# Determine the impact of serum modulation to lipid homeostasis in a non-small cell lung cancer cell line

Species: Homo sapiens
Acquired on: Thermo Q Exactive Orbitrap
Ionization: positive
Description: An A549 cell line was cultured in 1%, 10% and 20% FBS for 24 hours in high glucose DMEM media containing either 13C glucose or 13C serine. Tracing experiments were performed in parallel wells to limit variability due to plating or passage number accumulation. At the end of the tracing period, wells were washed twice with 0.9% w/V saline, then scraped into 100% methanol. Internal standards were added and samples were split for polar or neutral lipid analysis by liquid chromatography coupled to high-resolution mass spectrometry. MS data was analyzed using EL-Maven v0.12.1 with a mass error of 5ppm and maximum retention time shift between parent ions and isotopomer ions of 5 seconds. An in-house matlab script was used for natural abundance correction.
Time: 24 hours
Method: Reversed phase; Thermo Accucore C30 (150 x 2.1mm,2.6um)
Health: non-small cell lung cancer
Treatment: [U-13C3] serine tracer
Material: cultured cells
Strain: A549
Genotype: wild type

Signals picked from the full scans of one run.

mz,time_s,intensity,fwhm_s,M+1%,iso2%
807.557,988,2.7e5,26,-,-
744.561,988,9.4e4,19,-,-
389.111,989,2.4e5,246,-,-
781.497,989,1.6e5,9,-,-
794.490,989,9.9e4,19,-,-
388.354,990,2.6e5,10,23,-
742.476,990,1.9e5,20,42,-
891.299,991,1.1e5,6,-,-
840.573,992,1.7e5,10,56,-
650.510,994,5.7e5,10,-,-
634.479,994,4.3e5,11,34,-
642.627,994,1.2e5,14,43,-
569.361,994,1.0e5,12,55,-
729.543,994,5.4e5,6,-,-
540.503,994,4.0e5,6,34,-
790.588,994,2.0e5,130,-,-
624.591,994,1.7e5,20,40,-
451.450,995,1.2e5,8,-,-
437.434,995,9.3e4,9,-,-
776.518,996,6.1e5,9,41,-
762.197,996,3.0e5,19,49,26
651.514,996,2.3e5,12,-,-
734.496,996,1.6e5,6,-,-
553.389,996,6.5e5,15,38,-
532.410,996,4.9e5,15,-,-
694.478,997,1.1e5,6,-,-
707.529,997,4.7e5,20,-,-
362.338,997,1.1e5,12,-,-
760.199,998,6.8e5,17,58,-
341.156,998,1.0e5,227,-,-
718.524,998,9.1e4,28,-,-
762.505,999,2.5e5,9,63,-
630.330,999,1.2e5,41,-,-
794.554,999,2.5e5,14,-,-
735.570,999,1.4e5,15,-,-
811.481,999,1.3e5,23,-,-
720.553,1000,5.3e5,9,40,13
676.526,1000,3.2e5,12,45,-
784.461,1000,1.3e5,21,-,-
795.556,1001,1.2e5,10,-,-
